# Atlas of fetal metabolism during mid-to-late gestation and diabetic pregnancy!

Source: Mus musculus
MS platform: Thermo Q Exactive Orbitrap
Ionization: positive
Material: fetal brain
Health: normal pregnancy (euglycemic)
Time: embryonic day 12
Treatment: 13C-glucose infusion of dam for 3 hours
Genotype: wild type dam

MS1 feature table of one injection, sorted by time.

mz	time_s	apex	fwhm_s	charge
337.9385	1315	9.1e3	146	-
274.9578	1315	8.2e3	153	-
282.9236	1315	6.9e3	146	-
138.0699	1315	6.7e3	153	-
360.9001	1315	6.6e3	132	-
281.9690	1315	5.8e3	128	-
198.0158	1315	5.7e3	62	-
125.0190	1315	4.8e3	87	-
458.8830	1315	4.8e3	49	-
272.2568	1315	4.5e3	56	-
139.0287	1318	1.4e4	198	-
167.0459	1318	8.8e3	208	-
169.0851	1318	6.7e3	205	-
225.1217	1318	6.1e3	167	-
217.0058	1318	5.4e3	121	-
122.9694	1318	5.0e3	45	-
335.9050	1318	4.9e3	76	-
183.0971	1318	4.9e3	80	-
96.0236	1318	4.4e3	45	-
142.0049	1322	2.4e4	164	-
257.1482	1322	1.1e4	45	-
203.9927	1322	7.7e3	153	-
450.0082	1322	7.5e3	156	-
206.1380	1322	5.7e3	201	-
164.0239	1322	5.6e3	143	-
263.9592	1322	4.7e3	69	-
338.8924	1322	4.5e3	48	-
129.0905	1322	4.3e3	90	-
173.0161	1325	2.9e4	163	-
124.0407	1325	1.0e4	62	-
118.0053	1325	6.7e3	153	-
375.9232	1325	6.7e3	125	-
304.9531	1325	5.0e3	107	-
104.0821	1325	4.6e3	21	-
251.9767	1329	2.2e4	180	-
215.9724	1329	1.4e4	153	-
159.0069	1329	6.9e3	181	-
165.0698	1329	5.9e3	160	-
188.0237	1329	5.3e3	125	-
182.0228	1332	5.9e4	215	-
174.0001	1332	2.9e4	160	-
156.0019	1332	1.3e4	157	-
325.9587	1332	7.5e3	143	-
171.0877	1332	5.7e3	34	-
131.0810	1332	4.6e3	93	-
392.2852	1332	4.5e3	34	-
224.0746	1332	4.3e3	41	-
174.0753	1332	4.2e3	27	-
119.0392	1336	1.4e5	218	-
212.0124	1336	4.3e4	34	-
250.9928	1336	3.7e4	170	-
212.1789	1336	3.0e4	28	-
199.9950	1336	2.0e4	156	-
120.0232	1336	1.7e4	222	-
247.9815	1336	1.3e4	156	-
245.0186	1336	7.3e3	150	-
419.9128	1336	6.4e3	135	-
352.9353	1336	5.1e3	86	-
121.0185	1339	2.9e4	208	-
168.0429	1339	1.2e4	215	-
125.0375	1339	1.1e4	195	-
200.9498	1339	5.3e3	139	-
134.0442	1339	4.3e3	86	-
174.0126	1343	8.9e3	146	-
159.1010	1343	6.8e3	208	-
191.0266	1343	5.4e3	114	-
341.9359	1343	4.8e3	34	-
76.0396	1343	4.0e3	21	-
258.9271	1343	3.9e3	27	-
212.1249	1346	4.6e4	27	-
403.9354	1346	8.2e3	146	-
203.0054	1346	6.9e3	150	-
143.0296	1346	6.4e3	195	-
180.0857	1346	6.2e3	114	-
113.0595	1346	5.9e3	208	-
462.1435	1346	5.2e3	205	-
207.0718	1346	4.4e3	48	-
135.0661	1349	5.5e4	218	-
212.1024	1349	4.5e4	211	-
180.0435	1349	2.9e4	211	-
195.9762	1349	2.2e4	163	-
212.0525	1349	2.0e4	41	-
198.0959	1349	7.2e3	177	-
182.0280	1349	5.0e3	17	-
137.0802	1349	4.3e3	17	-
139.0172	1353	1.3e5	194	1
166.0454	1353	7.6e4	219	-
141.0502	1353	4.4e4	184	1
212.1363	1353	2.0e4	82	-
157.0277	1353	1.4e4	174	-
152.0699	1353	5.5e3	55	-
205.1173	1353	5.3e3	171	-
83.0606	1353	4.9e3	34	-
116.1067	1353	4.4e3	41	-
164.0661	1356	1.2e5	208	-
137.9832	1356	4.6e4	163	-
122.0059	1356	4.3e4	163	-
97.9913	1356	3.9e4	181	-
275.0894	1356	1.9e4	159	-
140.9964	1356	1.7e4	208	-
282.9714	1356	1.6e4	160	-
163.0320	1356	1.5e4	166	-
197.0081	1356	1.3e4	149	-
239.9628	1356	1.2e4	146	-
200.9311	1356	1.0e4	125	-
304.9350	1356	8.2e3	142	-
116.0016	1356	6.5e3	160	-
260.9106	1356	6.3e3	132	-
240.9967	1356	5.9e3	24	-
186.9431	1360	4.5e4	163	1
120.9719	1360	4.4e4	163	-
202.9207	1360	4.3e4	160	-
162.9282	1360	3.4e4	163	-
203.9548	1360	2.8e4	163	-
274.0554	1360	2.3e4	159	-
136.9492	1360	2.1e4	156	-
291.0669	1360	1.9e4	155	-
166.0636	1360	1.9e4	205	-
226.9352	1360	1.8e4	160	-
290.0330	1360	1.7e4	152	-
173.1277	1360	1.4e4	232	-
268.8919	1360	1.3e4	160	-
356.0039	1360	1.1e4	149	-
261.9445	1360	7.5e3	146	-
220.9182	1360	7.0e3	121	-
124.0034	1360	5.7e3	146	-
223.9530	1360	4.6e3	31	-
128.9530	1363	9.5e4	180	-
126.0521	1363	1.5e4	163	-
234.9167	1363	1.1e4	31	-
202.0676	1363	1.1e4	153	-
340.0272	1363	8.1e3	146	-
134.0804	1363	6.2e3	222	-
212.0594	1366	8.0e4	57	-
256.0575	1366	4.1e4	180	-
212.0803	1366	3.0e4	109	-
212.0324	1366	1.8e4	176	-
107.0701	1366	1.6e4	722	-
296.0497	1366	1.4e4	37	-
166.9741	1366	1.2e4	180	-
424.3605	1366	9.4e3	20	-
217.0810	1366	7.4e3	215	-
351.9353	1370	4.2e4	169	-
304.2465	1370	4.0e4	26	-
315.2512	1370	3.7e4	23	-
374.9012	1370	2.4e4	173	-
438.3765	1370	2.3e4	20	-
196.0796	1370	2.2e4	208	-
284.1951	1370	2.0e4	34	-
350.3245	1370	1.7e4	20	-
249.1838	1370	1.5e4	20	-
299.2565	1370	1.5e4	23	-
348.3088	1370	1.4e4	16	-
482.4025	1370	1.4e4	20	-
243.1365	1370	1.3e4	30	-
287.2202	1370	1.2e4	27	-
408.3663	1370	1.2e4	17	-
264.2518	1370	1.1e4	13	-
452.3917	1370	1.0e4	13	-
364.3400	1370	1.0e4	17	-
241.2151	1370	1.0e4	13	-
294.2047	1370	9.7e3	13	-
311.9430	1370	9.4e3	141	-
380.3347	1370	9.3e3	13	-
340.0392	1370	9.2e3	34	-
229.1788	1370	8.0e3	23	-
223.0624	1370	7.6e3	17	-
149.0227	1373	1.8e5	23	1
290.2673	1373	1.6e5	20	1
447.9121	1373	1.1e5	16	-
432.2357	1373	1.0e5	23	1
449.9093	1373	9.1e4	16	-
430.8857	1373	8.7e4	20	-
278.2100	1373	8.3e4	23	1
432.8828	1373	6.7e4	20	-
212.1045	1373	6.7e4	211	-
415.2091	1373	6.3e4	23	1
205.0850	1373	6.0e4	23	-
445.9151	1373	5.9e4	16	-
330.1681	1373	5.3e4	23	1
327.0062	1373	5.3e4	23	-
329.0031	1373	4.8e4	26	-
428.8887	1373	4.8e4	20	-
272.2569	1373	4.7e4	20	-
295.2364	1373	4.5e4	23	-
332.2776	1373	4.1e4	20	-
258.2413	1373	3.9e4	23	-
451.9062	1373	3.8e4	16	-
223.0953	1373	3.5e4	27	-
244.2257	1373	3.1e4	23	-
258.2050	1373	3.0e4	23	-
346.9799	1373	3.0e4	176	-
288.2517	1373	2.9e4	23	-
318.2984	1373	2.9e4	23	-
256.2256	1373	2.8e4	23	-
212.0742	1373	2.7e4	40	-
434.8795	1373	2.7e4	13	-
353.2641	1373	2.6e4	16	-
267.2050	1373	2.6e4	16	-
212.1076	1373	2.6e4	211	-
330.2156	1373	2.5e4	23	-
394.3507	1373	2.3e4	20	-
381.2951	1373	2.2e4	16	-
378.8984	1373	2.2e4	169	-
418.8907	1373	2.2e4	173	-
545.9962	1373	2.0e4	23	-
452.8790	1373	1.9e4	30	-
286.2726	1373	1.8e4	16	-
316.2829	1373	1.7e4	30	-
306.2983	1373	1.7e4	16	-
331.0002	1373	1.6e4	23	-
91.0544	1373	1.6e4	17	-
161.0953	1373	1.6e4	20	-
310.1995	1373	1.5e4	23	-
328.2001	1373	1.5e4	20	-
212.0683	1373	1.5e4	92	-
212.1105	1373	1.4e4	148	-
201.1841	1373	1.4e4	20	-
240.1947	1373	1.4e4	16	-
373.9430	1373	1.3e4	169	-
453.9024	1373	1.3e4	20	-
213.1839	1373	1.3e4	27	-
376.3398	1373	1.2e4	16	-
251.1263	1373	1.2e4	13	-
293.2206	1373	1.2e4	20	-
283.2617	1373	1.2e4	13	-
268.1891	1373	1.1e4	13	-
292.2826	1373	1.0e4	16	-
265.1896	1373	9.2e3	13	-
221.0160	1373	9.1e3	37	-
190.1430	1373	8.2e3	263	-
400.2419	1376	2.0e5	26	1
117.0696	1376	8.9e4	23	1
383.2154	1376	8.8e4	26	1
405.1972	1376	4.7e4	23	-
190.0490	1376	4.6e4	27	-
213.0934	1376	4.4e4	16	-
406.2201	1376	3.5e4	26	-
224.1998	1376	3.4e4	20	-
186.1845	1376	3.1e4	20	-
300.2880	1376	2.8e4	20	-
231.1152	1376	2.7e4	34	-
211.1684	1376	2.7e4	27	-
423.2467	1376	2.4e4	23	-
198.1845	1376	2.3e4	20	-
375.9352	1376	2.2e4	30	-
297.1581	1376	2.2e4	23	-
680.4765	1376	2.1e4	20	1
222.1479	1376	2.1e4	23	-
353.2048	1376	2.0e4	26	-
219.0978	1376	1.9e4	20	-
255.2306	1376	1.8e4	23	-
177.1265	1376	1.8e4	23	-
166.0855	1376	1.7e4	27	-
318.9371	1376	1.6e4	23	-
251.1744	1376	1.6e4	17	-
262.2365	1376	1.6e4	20	-
335.1557	1376	1.6e4	30	-
91.0537	1376	1.5e4	23	-
232.1895	1376	1.5e4	23	-
226.1788	1376	1.4e4	27	-
242.2100	1376	1.4e4	20	-
212.0506	1376	1.4e4	44	-
246.1949	1376	1.3e4	13	-
336.1788	1376	1.3e4	27	-
146.1168	1376	1.2e4	40	-
257.2208	1376	1.2e4	20	-
163.0746	1376	1.2e4	27	-
270.2779	1376	1.2e4	20	-
119.0853	1376	1.2e4	30	-
236.1631	1376	1.1e4	13	-
253.1896	1376	1.1e4	13	-
399.2484	1376	1.0e4	17	-
149.0591	1376	9.6e3	26	-
208.1686	1376	9.2e3	13	-
421.1712	1376	8.3e3	16	-
115.0751	1376	7.4e3	267	-
237.1949	1380	2.3e5	23	1
338.3397	1380	1.8e5	20	1
249.1948	1380	1.2e5	20	1
238.1789	1380	1.1e5	20	1
256.2621	1380	1.1e5	20	1
250.1789	1380	8.9e4	23	1
158.1532	1380	7.5e4	23	-
228.2310	1380	6.7e4	23	-
236.0723	1380	6.4e4	27	-
200.1636	1380	5.4e4	27	-
200.2001	1380	4.6e4	20	-
210.1845	1380	4.6e4	20	-
172.1687	1380	4.3e4	27	-
214.1790	1380	4.1e4	27	-
220.1684	1380	3.7e4	20	-
283.2807	1380	3.0e4	98	-
370.2314	1380	2.6e4	30	-
227.2107	1380	2.4e4	34	-
216.1948	1380	2.4e4	23	-
242.2464	1380	2.4e4	17	-
225.1948	1380	2.4e4	23	-
214.2156	1380	2.2e4	17	-
355.3663	1380	2.2e4	17	-
261.1581	1380	1.9e4	27	-
284.2932	1380	1.9e4	34	-
241.0845	1380	1.9e4	23	-
162.1117	1380	1.8e4	30	-
400.8854	1380	1.8e4	37	-
156.1376	1380	1.7e4	30	-
299.3038	1380	1.7e4	34	-
193.1578	1380	1.6e4	23	-
230.2099	1380	1.6e4	16	-
223.1793	1380	1.6e4	17	-
174.1482	1380	1.5e4	30	-
144.1377	1380	1.5e4	30	-
336.3241	1380	1.5e4	17	-
184.1325	1380	1.4e4	37	-
201.1586	1380	1.4e4	27	-
396.9135	1380	1.4e4	77	-
182.1167	1380	1.4e4	27	-
154.1219	1380	1.4e4	27	-
222.1839	1380	1.3e4	17	-
370.9798	1380	1.3e4	41	-
95.0604	1380	1.2e4	84	-
209.0594	1380	1.1e4	13	-
313.9815	1380	1.1e4	37	-
331.1996	1380	1.1e4	20	-
234.1841	1380	1.1e4	20	-
147.0797	1380	1.0e4	20	-
223.1679	1380	1.0e4	34	-
225.1838	1380	9.5e3	16	-
188.1637	1380	8.5e3	23	-
159.1484	1380	7.7e3	263	-
171.1197	1380	7.5e3	219	-
169.1328	1383	7.2e4	30	-
112.0867	1383	5.6e4	66	-
188.9568	1383	4.9e4	27	-
190.9564	1383	4.2e4	27	-
181.1326	1383	4.0e4	20	-
151.0859	1383	3.7e4	27	-
236.1997	1383	2.6e4	20	-
180.1010	1383	2.5e4	27	-
250.9864	1383	2.1e4	13	-
219.0463	1383	1.8e4	20	-
226.1213	1383	1.8e4	17	-
165.1016	1383	1.8e4	27	-
194.1530	1383	1.7e4	37	-
230.1165	1383	1.7e4	23	-
433.3546	1383	1.5e4	17	-
162.0906	1383	1.4e4	20	-
168.1375	1383	1.0e4	178	-
147.0757	1383	9.7e3	151	-
179.1169	1383	9.1e3	31	-
166.1219	1383	9.0e3	24	-
152.1063	1383	8.6e3	14	-
220.1320	1386	1.1e5	20	1
202.1218	1386	8.9e4	20	-
181.1690	1386	1.7e4	20	-
195.1847	1386	1.6e4	14	-
139.1223	1386	1.1e4	14	-
245.2000	1386	1.1e4	14	-
313.3193	1386	9.1e3	24	-
158.0957	1390	4.0e4	17	-
226.1580	1390	1.9e4	14	-
195.1122	1390	1.0e4	21	-
246.2414	1393	2.2e5	18	1
218.2103	1393	7.1e4	21	1
122.0597	1393	4.9e4	31	-
144.0801	1393	2.6e4	18	-
391.9581	1393	1.4e4	178	-
234.0897	1393	6.8e3	36	-
184.1687	1397	2.1e4	35	-
138.0656	1397	1.7e4	49	-
198.0542	1397	1.2e4	21	-
198.1268	1397	8.2e3	18	-
147.0546	1397	5.8e3	25	-
186.9516	1400	1.2e4	131	-
164.9698	1400	8.4e3	139	-
136.1115	1408	1.0e4	36	-
240.0466	1408	3.7e3	25	-
187.1431	1408	3.7e3	25	-
180.9807	1411	1.6e4	146	-
298.3450	1411	6.7e3	47	-
298.2722	1411	3.7e3	68	-
212.1790	1415	1.2e4	61	-
170.9965	1415	5.0e3	94	-
213.1945	1415	3.5e3	21	-
212.0605	1418	1.0e4	32	-
366.0717	1418	3.9e3	43	-
202.9625	1422	8.1e3	125	-
270.3137	1422	7.1e3	54	-
371.0269	1422	5.9e3	165	-
361.2099	1422	4.0e3	104	-
326.2053	1422	3.1e3	21	-
193.0010	1426	9.0e4	136	1
200.9671	1426	1.9e4	164	-
198.0072	1426	6.6e3	115	-
178.9853	1429	4.3e4	143	-
242.2827	1429	2.4e4	54	1
214.2517	1429	1.9e4	64	-
181.9961	1429	9.1e3	125	-
219.1480	1429	7.8e3	61	-
295.9710	1429	5.7e3	190	-
